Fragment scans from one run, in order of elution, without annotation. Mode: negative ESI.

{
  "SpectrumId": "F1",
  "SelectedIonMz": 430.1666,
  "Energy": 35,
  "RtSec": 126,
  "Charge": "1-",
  "mzs": [100.9330, 158.9747, 115.9200, 116.9279],
  "intensities": [100, 82, 61, 3]
}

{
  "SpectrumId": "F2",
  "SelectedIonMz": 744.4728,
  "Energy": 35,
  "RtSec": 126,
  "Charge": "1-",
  "mzs": [473.2797],
  "intensities": [100]
}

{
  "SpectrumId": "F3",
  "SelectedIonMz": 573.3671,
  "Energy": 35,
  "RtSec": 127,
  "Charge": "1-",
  "mzs": [286.1797, 144.0445, 268.1693, 170.0601, 159.0315],
  "intensities": [100, 19, 16, 16, 5]
}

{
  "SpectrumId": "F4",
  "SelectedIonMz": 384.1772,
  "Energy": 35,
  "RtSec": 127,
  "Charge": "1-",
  "mzs": [112.9849, 68.9952],
  "intensities": [100, 38]
}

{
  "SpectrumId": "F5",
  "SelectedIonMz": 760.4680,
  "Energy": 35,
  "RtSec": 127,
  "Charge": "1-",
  "mzs": [283.1087, 489.2748, 473.2800, 284.1124],
  "intensities": [100, 42, 11, 2]
}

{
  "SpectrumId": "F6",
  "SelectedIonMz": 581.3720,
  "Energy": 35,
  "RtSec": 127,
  "mzs": [312.1953, 170.0601, 286.1797, 144.0444, 294.1846, 104.8714, 316.8737, 316.0269, 300.1606, 124.1310],
  "intensities": [100, 37, 30, 24, 13, 8, 6, 6, 5, 5]
}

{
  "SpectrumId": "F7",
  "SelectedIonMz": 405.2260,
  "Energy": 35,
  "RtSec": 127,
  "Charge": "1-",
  "mzs": [331.2657, 313.2553, 359.2598, 327.2339, 223.1724, 146.8447],
  "intensities": [100, 12, 9, 6, 6, 6]
}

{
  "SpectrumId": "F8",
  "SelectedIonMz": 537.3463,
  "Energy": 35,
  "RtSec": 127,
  "mzs": [268.1693, 112.9849, 266.1537, 248.9591, 270.1846, 223.0269, 476.4694, 193.1100, 316.9467, 233.9705, 225.8620, 338.1169, 236.1626, 186.9151],
  "intensities": [100, 32, 19, 18, 7, 7, 5, 5, 5, 5, 4, 4, 4, 4]
}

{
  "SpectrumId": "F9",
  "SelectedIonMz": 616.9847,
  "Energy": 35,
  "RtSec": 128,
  "mzs": [480.2950, 570.3447, 84.9901, 319.2305, 481.2959, 571.3468, 348.0846, 593.7635, 255.2329, 337.9101, 462.2828, 145.9316, 270.8474, 323.2307, 331.2429, 150.0062],
  "intensities": [100, 50, 46, 28, 22, 18, 15, 14, 13, 13, 13, 12, 12, 12, 12, 11]
}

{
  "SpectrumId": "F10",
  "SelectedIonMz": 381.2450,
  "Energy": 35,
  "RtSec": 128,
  "mzs": [381.2453, 66.0657, 62.9294, 66.0763, 244.8869],
  "intensities": [100, 26, 23, 22, 22]
}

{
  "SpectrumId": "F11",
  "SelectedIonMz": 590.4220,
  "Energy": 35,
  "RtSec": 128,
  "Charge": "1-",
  "mzs": [319.2296, 321.2085, 159.8389, 353.4211, 99.0751, 271.1917, 79.9568, 86.9342, 102.8812, 237.9577, 152.0732, 77.9784],
  "intensities": [100, 20, 4, 4, 4, 4, 4, 4, 4, 4, 4, 4]
}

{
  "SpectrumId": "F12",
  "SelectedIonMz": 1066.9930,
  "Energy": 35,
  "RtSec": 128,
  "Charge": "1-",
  "mzs": [154.9975, 917.4800, 824.2698, 262.2357, 817.0880, 509.8638, 289.1357, 111.0082, 274.0805, 110.9283, 114.0861, 103.9682],
  "intensities": [100, 50, 46, 45, 43, 40, 39, 35, 35, 28, 24, 21]
}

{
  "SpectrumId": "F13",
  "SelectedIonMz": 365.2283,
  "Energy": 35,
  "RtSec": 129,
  "mzs": [297.2414, 365.2274, 261.1939, 207.8217, 302.0740, 127.1159],
  "intensities": [100, 50, 41, 40, 40, 35]
}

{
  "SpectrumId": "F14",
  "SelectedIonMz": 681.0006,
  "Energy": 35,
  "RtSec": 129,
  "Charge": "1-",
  "mzs": [84.9899, 170.9899, 410.7007, 97.1230, 88.0447, 418.0496, 400.0618, 497.1739, 581.8209, 105.0152],
  "intensities": [100, 40, 5, 4, 4, 4, 4, 3, 3, 3]
}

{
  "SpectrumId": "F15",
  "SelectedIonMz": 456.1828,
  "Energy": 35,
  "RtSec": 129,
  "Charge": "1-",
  "mzs": [158.9747, 100.9330, 115.9200, 392.2359, 410.2463, 295.9778, 258.1124, 203.0014, 260.3232, 345.7775, 403.3092],
  "intensities": [100, 97, 66, 9, 7, 3, 3, 3, 3, 3, 3]
}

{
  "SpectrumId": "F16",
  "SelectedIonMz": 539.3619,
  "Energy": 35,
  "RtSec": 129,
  "mzs": [270.1848, 268.1694, 479.2954, 254.2191, 253.2156, 319.2306, 230.0926, 105.0137],
  "intensities": [100, 93, 43, 40, 16, 8, 8, 7]
}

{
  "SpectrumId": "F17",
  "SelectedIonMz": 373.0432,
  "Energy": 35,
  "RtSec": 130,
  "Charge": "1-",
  "mzs": [357.0116, 225.0061, 91.0216, 174.9553, 256.1339, 258.7228, 105.0384, 273.1034, 351.2453],
  "intensities": [100, 56, 41, 30, 29, 27, 25, 25, 25]
}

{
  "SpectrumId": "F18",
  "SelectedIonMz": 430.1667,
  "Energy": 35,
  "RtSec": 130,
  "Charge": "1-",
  "mzs": [100.9330, 158.9747, 115.9200, 237.0317, 99.9252, 116.9280, 287.0930],
  "intensities": [100, 78, 51, 2, 2, 2, 2]
}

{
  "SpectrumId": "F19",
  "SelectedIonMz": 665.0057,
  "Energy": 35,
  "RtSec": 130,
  "mzs": [84.9902, 87.0082, 173.0060, 125.0965, 79.9837, 182.9136],
  "intensities": [100, 81, 57, 47, 44, 44]
}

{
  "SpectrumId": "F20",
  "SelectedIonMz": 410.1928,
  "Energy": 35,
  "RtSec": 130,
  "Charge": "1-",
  "mzs": [112.9849, 68.9952, 139.0064, 358.3896, 136.0952, 79.9889, 157.8918, 181.2226, 263.8035],
  "intensities": [100, 36, 9, 6, 5, 5, 5, 5, 5]
}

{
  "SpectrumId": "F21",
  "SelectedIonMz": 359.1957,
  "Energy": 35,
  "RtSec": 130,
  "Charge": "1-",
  "mzs": [61.9878, 223.0270, 313.1980, 331.2654, 326.3141, 186.0657, 355.7765, 228.2220, 63.0133, 91.0602],
  "intensities": [100, 10, 9, 5, 3, 3, 3, 3, 3, 3]
}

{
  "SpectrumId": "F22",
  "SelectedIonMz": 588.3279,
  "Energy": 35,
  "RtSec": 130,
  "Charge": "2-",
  "mzs": [528.3071, 303.2310, 173.4030, 259.2410, 319.2291, 878.1056, 362.7336, 417.3525, 242.6956, 535.8703, 474.4934, 235.6276, 206.2966, 203.3447, 175.7528, 171.9643, 159.7628, 153.8158, 116.5212, 110.5026, 119.8188, 113.2171],
  "intensities": [100, 58, 39, 9, 7, 5, 5, 5, 4, 4, 4, 4, 4, 4, 4, 4, 4, 4, 3, 3, 3, 3]
}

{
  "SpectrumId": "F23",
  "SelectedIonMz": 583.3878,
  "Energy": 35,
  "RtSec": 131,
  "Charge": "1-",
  "mzs": [312.1953, 286.1796, 174.9551, 170.0600, 223.0276, 144.0446, 294.1851, 447.1573, 239.0584, 537.2095, 89.9528, 131.9057, 555.5152, 194.0220, 333.3732, 242.9424, 481.9057, 261.9475, 412.0267, 154.0456],
  "intensities": [100, 59, 49, 47, 38, 29, 28, 26, 21, 19, 17, 16, 15, 15, 15, 14, 14, 14, 14, 13]
}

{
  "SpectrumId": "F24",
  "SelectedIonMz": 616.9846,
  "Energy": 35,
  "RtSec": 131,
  "mzs": [480.2951, 570.3444, 84.9901, 319.2301, 481.2978, 571.3473, 260.8724, 579.9288, 516.9975, 357.9985],
  "intensities": [100, 68, 58, 55, 39, 30, 18, 12, 10, 10]
}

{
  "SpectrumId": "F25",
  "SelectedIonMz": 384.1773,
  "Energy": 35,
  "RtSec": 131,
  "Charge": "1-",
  "mzs": [112.9848, 68.9952, 317.3395, 219.1223, 104.9757, 101.0700],
  "intensities": [100, 41, 10, 8, 7, 7]
}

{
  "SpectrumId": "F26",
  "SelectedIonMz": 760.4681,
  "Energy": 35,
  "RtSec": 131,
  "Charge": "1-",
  "mzs": [283.1088, 489.2757, 592.6754, 437.8956, 724.7365, 262.2502, 253.1363, 288.0107, 123.0814, 118.0039, 89.0608],
  "intensities": [100, 38, 24, 23, 23, 23, 20, 18, 15, 14, 11]
}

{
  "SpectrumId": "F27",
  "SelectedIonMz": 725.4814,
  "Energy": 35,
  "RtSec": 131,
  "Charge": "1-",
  "mzs": [725.4874, 105.0002, 705.6317, 250.2570, 112.9857, 390.6612, 174.8172, 246.0948, 319.2582, 267.1870],
  "intensities": [100, 21, 18, 18, 17, 17, 16, 16, 15, 15]
}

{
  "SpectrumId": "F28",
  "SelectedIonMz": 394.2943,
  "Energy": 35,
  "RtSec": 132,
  "mzs": [125.9984, 243.1396, 338.2656, 321.7386],
  "intensities": [100, 89, 88, 81]
}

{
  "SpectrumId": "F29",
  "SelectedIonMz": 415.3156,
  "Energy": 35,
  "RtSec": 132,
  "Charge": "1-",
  "mzs": [91.8784, 126.8912, 230.0432, 265.8293, 106.1296, 76.9217, 258.2986, 118.8989, 85.8953],
  "intensities": [100, 95, 94, 94, 93, 87, 83, 81, 75]
}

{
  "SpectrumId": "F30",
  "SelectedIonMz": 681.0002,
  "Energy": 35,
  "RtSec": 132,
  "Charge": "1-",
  "mzs": [84.9899, 170.9900, 616.9851, 292.2195, 213.9152, 549.1510, 353.7829, 649.7541, 160.0024, 512.8863],
  "intensities": [100, 35, 6, 6, 6, 5, 5, 5, 5, 5]
}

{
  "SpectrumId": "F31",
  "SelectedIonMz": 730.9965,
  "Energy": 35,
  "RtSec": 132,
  "mzs": [134.9875, 552.3376, 684.4385, 462.2861, 220.9874, 94.8769, 104.9849, 312.1569, 219.7828],
  "intensities": [100, 32, 31, 24, 12, 11, 10, 10, 9]
}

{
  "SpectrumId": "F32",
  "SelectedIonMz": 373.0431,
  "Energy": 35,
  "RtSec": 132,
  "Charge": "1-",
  "mzs": [357.0117, 225.0069, 91.0213, 358.2400, 274.0444],
  "intensities": [100, 83, 57, 40, 37]
}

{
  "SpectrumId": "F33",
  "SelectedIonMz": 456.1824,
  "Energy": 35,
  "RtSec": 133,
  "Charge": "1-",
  "mzs": [100.9329, 115.9200, 158.9745, 101.9330, 159.9751, 451.1918, 411.2891, 411.2408, 393.2289, 107.1465],
  "intensities": [100, 77, 62, 44, 38, 23, 22, 20, 17, 17]
}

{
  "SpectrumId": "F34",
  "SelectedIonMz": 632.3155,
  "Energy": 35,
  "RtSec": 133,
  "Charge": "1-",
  "mzs": [112.9849, 285.3573, 180.8515, 120.0970, 374.7060, 240.8435, 252.0186, 146.0898],
  "intensities": [100, 16, 15, 15, 15, 15, 14, 14]
}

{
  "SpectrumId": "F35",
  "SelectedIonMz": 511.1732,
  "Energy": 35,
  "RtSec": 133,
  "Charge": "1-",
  "mzs": [333.0716, 465.1674, 315.0607, 108.1474, 354.1083, 272.2241, 229.1687, 88.8781],
  "intensities": [100, 96, 33, 18, 18, 16, 16, 16]
}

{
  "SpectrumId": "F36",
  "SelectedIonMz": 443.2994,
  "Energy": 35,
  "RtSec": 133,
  "mzs": [110.9752, 112.9848, 102.9564, 355.7592, 159.8654, 385.2909, 111.9173, 107.0381],
  "intensities": [100, 99, 89, 66, 66, 64, 62, 60]
}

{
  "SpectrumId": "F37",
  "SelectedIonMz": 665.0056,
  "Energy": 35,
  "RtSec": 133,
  "mzs": [84.9902, 125.0011, 105.0471, 223.8891, 626.9887, 391.1442, 624.2846, 525.4745, 649.5235, 186.9272, 100.0155],
  "intensities": [100, 99, 98, 95, 93, 92, 90, 88, 80, 79, 76]
}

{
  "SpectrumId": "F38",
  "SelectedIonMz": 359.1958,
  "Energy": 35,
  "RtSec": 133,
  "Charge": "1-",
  "mzs": [61.9878, 173.4087, 331.2654, 122.8512, 240.5800, 79.4232, 107.4723, 260.5785, 63.5149, 258.4634, 93.3984, 107.6729, 120.8100],
  "intensities": [100, 45, 16, 10, 9, 8, 8, 7, 7, 7, 7, 7, 7]
}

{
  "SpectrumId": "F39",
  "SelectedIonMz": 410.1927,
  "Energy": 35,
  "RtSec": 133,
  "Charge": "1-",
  "mzs": [112.9849, 68.9953, 350.3948, 303.8709, 141.9090, 108.0605, 78.0149],
  "intensities": [100, 29, 17, 16, 15, 13, 12]
}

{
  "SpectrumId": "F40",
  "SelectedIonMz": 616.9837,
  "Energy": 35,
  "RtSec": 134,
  "mzs": [480.2950, 570.3445, 481.2979, 571.3456, 462.2835, 84.9901, 319.2305, 201.8587, 228.0644, 513.8044, 459.6674],
  "intensities": [100, 53, 31, 16, 13, 12, 8, 8, 7, 7, 7]
}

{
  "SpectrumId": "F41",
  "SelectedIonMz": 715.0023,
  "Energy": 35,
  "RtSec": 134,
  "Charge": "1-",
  "mzs": [134.9875, 104.9991, 87.0088, 414.0235, 84.8651, 101.9137, 86.1153, 400.8181, 86.1119],
  "intensities": [100, 50, 30, 23, 22, 22, 21, 21, 17]
}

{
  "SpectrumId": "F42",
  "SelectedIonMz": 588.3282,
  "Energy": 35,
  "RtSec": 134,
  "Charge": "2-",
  "mzs": [528.3069, 173.4099, 303.2310, 173.4003, 533.2539, 408.3007, 542.3536, 480.1790, 200.5856, 286.5890, 328.8764, 149.9393, 200.6456, 338.9655, 227.9723, 139.9186, 202.1463, 161.6991, 145.9473, 137.3925, 132.4997, 144.3808],
  "intensities": [100, 65, 52, 41, 13, 12, 12, 12, 11, 10, 10, 10, 10, 10, 10, 9, 9, 8, 8, 8, 8, 7]
}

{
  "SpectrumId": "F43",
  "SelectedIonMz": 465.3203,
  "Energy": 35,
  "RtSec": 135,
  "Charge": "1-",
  "mzs": [260.8728, 89.0241, 377.3393, 465.3196, 403.3212, 333.0717, 421.3297, 427.0608, 164.8227, 156.1777],
  "intensities": [100, 96, 85, 84, 84, 70, 68, 62, 58, 56]
}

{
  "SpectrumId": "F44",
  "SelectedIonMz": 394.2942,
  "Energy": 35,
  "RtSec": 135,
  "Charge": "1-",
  "mzs": [173.4030, 173.4122, 378.0583, 219.2827, 107.3383, 63.7426, 98.7926, 202.6846, 111.7561, 126.6066, 111.7688, 98.2012, 109.0495],
  "intensities": [100, 19, 15, 15, 14, 14, 14, 13, 13, 12, 12, 12, 12]
}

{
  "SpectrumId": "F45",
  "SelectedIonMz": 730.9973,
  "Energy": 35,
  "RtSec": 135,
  "mzs": [134.9876, 684.4348, 462.2878, 594.3859, 552.3363, 220.9878, 158.9756, 483.8792, 104.8992, 163.8153, 442.6764, 222.2509, 349.8209, 479.3918, 159.8288, 517.4683, 94.0710],
  "intensities": [100, 29, 29, 22, 19, 18, 9, 8, 8, 8, 8, 7, 7, 7, 7, 7, 6]
}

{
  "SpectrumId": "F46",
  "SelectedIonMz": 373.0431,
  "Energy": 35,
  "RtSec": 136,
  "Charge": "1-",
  "mzs": [173.4060, 174.9550, 129.3271, 196.4750, 155.3696, 154.5393, 263.5410, 62.1355, 104.2660, 83.1843, 71.6099, 196.8981],
  "intensities": [100, 20, 14, 13, 13, 12, 12, 12, 11, 11, 11, 11]
}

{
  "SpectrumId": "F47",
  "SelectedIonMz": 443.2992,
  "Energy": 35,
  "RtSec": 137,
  "mzs": [113.0238, 102.9561, 110.9747, 441.2924, 69.0340, 393.3049, 404.4660],
  "intensities": [100, 96, 53, 52, 49, 46, 45]
}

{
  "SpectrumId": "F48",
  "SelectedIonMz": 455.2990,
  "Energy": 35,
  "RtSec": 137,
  "mzs": [391.2320, 99.0081, 409.2429, 373.2216, 413.9244, 434.0593, 282.8842, 118.9113, 138.9944, 145.0083],
  "intensities": [100, 84, 76, 9, 9, 8, 8, 7, 7, 7]
}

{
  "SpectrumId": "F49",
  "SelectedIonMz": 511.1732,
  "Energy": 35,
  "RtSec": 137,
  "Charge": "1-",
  "mzs": [333.0714, 465.1685, 283.2630, 225.9987, 315.0617, 102.9561, 333.0923, 88.9022, 74.0910, 183.7759, 154.0836],
  "intensities": [100, 71, 44, 22, 21, 21, 14, 11, 11, 10, 10]
}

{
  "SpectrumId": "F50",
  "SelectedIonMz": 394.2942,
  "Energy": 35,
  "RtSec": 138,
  "mzs": [305.1606, 363.0019, 250.3145, 275.0756, 123.0908, 342.1135, 334.8149, 356.0796],
  "intensities": [100, 97, 95, 95, 95, 94, 88, 77]
}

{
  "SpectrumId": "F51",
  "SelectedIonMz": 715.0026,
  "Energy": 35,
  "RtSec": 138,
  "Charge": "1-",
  "mzs": [134.9872, 532.8987, 238.9319, 322.0048, 181.8832, 492.5246, 402.9936],
  "intensities": [100, 82, 66, 64, 60, 57, 53]
}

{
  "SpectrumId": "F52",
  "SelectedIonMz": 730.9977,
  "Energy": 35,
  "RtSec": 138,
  "mzs": [134.9876, 684.4340, 594.3859, 462.2880, 552.3362, 158.9753, 358.7851, 100.9334, 297.2864, 301.7120, 311.0390, 320.8136, 431.7469, 200.1563, 96.0622],
  "intensities": [100, 34, 34, 31, 31, 23, 13, 13, 12, 11, 11, 11, 11, 10, 10]
}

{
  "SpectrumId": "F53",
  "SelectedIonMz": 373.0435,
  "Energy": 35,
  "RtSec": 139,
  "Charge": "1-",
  "mzs": [327.2310, 334.2044, 174.9552, 135.9681, 109.0978, 201.1887],
  "intensities": [100, 55, 53, 49, 47, 47]
}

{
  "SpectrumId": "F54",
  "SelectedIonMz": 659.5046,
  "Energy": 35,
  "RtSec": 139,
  "mzs": [613.3935, 481.2976, 327.2316, 480.2946, 375.2372, 463.2868, 376.2379, 552.1089, 608.0294, 283.2415, 462.2830, 493.9414, 151.1017, 223.9358, 327.2881, 211.8934, 367.0717, 417.2305, 201.9897, 315.6993],
  "intensities": [100, 93, 25, 19, 11, 9, 8, 7, 7, 6, 6, 6, 6, 6, 6, 6, 6, 6, 6, 5]
}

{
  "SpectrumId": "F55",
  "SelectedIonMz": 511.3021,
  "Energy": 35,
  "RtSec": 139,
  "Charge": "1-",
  "mzs": [283.2627, 333.0717, 511.3024, 465.1684, 315.0605, 228.0143, 463.4571, 411.6754, 317.9331],
  "intensities": [100, 93, 85, 60, 32, 11, 10, 9, 9]
}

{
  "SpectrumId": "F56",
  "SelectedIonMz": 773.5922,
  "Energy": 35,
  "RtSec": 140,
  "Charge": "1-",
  "mzs": [327.2310, 595.3809, 709.4322, 463.2855, 158.9746, 659.0096, 410.8214, 528.0619, 753.9025, 505.1726, 487.2643, 503.9249, 143.9501, 121.0412, 104.9935, 100.9330, 107.0123, 88.9497],
  "intensities": [100, 72, 56, 52, 48, 42, 39, 38, 37, 37, 35, 35, 27, 26, 25, 23, 22, 17]
}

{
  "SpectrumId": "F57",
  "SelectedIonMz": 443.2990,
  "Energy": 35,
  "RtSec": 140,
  "mzs": [69.0340, 113.0236, 238.9309, 255.2319, 66.9582, 403.4719, 300.8103, 104.9959, 245.7327, 379.7365, 225.9580, 219.9899],
  "intensities": [100, 98, 63, 51, 38, 37, 37, 37, 34, 33, 33, 32]
}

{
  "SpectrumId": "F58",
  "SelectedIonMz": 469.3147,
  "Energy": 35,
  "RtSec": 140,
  "mzs": [112.9849, 113.0237, 69.0341, 423.1219, 333.0722, 248.9593, 281.2468, 469.3160, 315.0596, 206.1933, 407.7223, 131.0339],
  "intensities": [100, 82, 63, 49, 36, 27, 25, 21, 20, 17, 16, 15]
}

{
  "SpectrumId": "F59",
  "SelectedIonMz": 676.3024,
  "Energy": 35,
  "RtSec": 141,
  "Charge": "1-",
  "mzs": [112.9849, 180.9715, 299.2556, 371.9898, 203.1629, 639.1091, 521.5526, 198.0421, 516.9830, 258.9263],
  "intensities": [100, 16, 11, 10, 10, 10, 10, 10, 9, 9]
}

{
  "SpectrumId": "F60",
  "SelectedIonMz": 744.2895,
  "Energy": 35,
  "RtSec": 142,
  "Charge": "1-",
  "mzs": [112.9848, 306.0248, 345.9678, 180.9716, 217.9093, 152.9284, 110.0468, 119.9978, 97.9295, 88.1256, 83.9342, 89.0821],
  "intensities": [100, 15, 14, 13, 12, 12, 11, 11, 9, 8, 6, 6]
}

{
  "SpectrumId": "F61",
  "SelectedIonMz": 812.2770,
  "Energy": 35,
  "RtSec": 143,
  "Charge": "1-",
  "mzs": [112.9848, 248.9583, 248.8984, 316.9457, 795.4131, 757.5941, 437.1807, 356.8971, 180.9723, 226.0510, 105.0006, 118.9616, 93.0489],
  "intensities": [100, 52, 28, 28, 25, 21, 21, 19, 18, 16, 11, 11, 9]
}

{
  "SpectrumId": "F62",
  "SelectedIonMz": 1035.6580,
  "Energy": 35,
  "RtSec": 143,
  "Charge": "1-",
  "mzs": [255.2312, 480.3068, 540.3287, 535.7758, 224.0674, 837.7645, 614.8970, 230.9608, 363.9271, 821.4927, 476.7375, 225.8435, 278.9807, 213.2501, 233.8761, 157.8938, 157.8809, 104.9188, 103.0644, 128.0954],
  "intensities": [100, 90, 21, 11, 10, 9, 9, 9, 9, 9, 9, 8, 8, 8, 7, 7, 6, 6, 6, 5]
}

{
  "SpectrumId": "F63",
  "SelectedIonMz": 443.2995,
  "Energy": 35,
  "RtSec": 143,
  "mzs": [110.9753, 111.8451, 380.7319, 186.8626, 329.8291],
  "intensities": [100, 82, 81, 79, 78]
}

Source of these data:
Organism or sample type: Homo sapiens
Acquired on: Obitrap ID-X Tribrid
Study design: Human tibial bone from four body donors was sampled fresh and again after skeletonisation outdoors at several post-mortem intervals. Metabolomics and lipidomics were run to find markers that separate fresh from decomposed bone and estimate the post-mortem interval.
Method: HILIC, negative ESI, metabolomics
Time: 2-10 days (fresh, pre-placement)
Clinical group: deceased body donor
Decomposition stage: Fresh
Material: tibial bone
Project: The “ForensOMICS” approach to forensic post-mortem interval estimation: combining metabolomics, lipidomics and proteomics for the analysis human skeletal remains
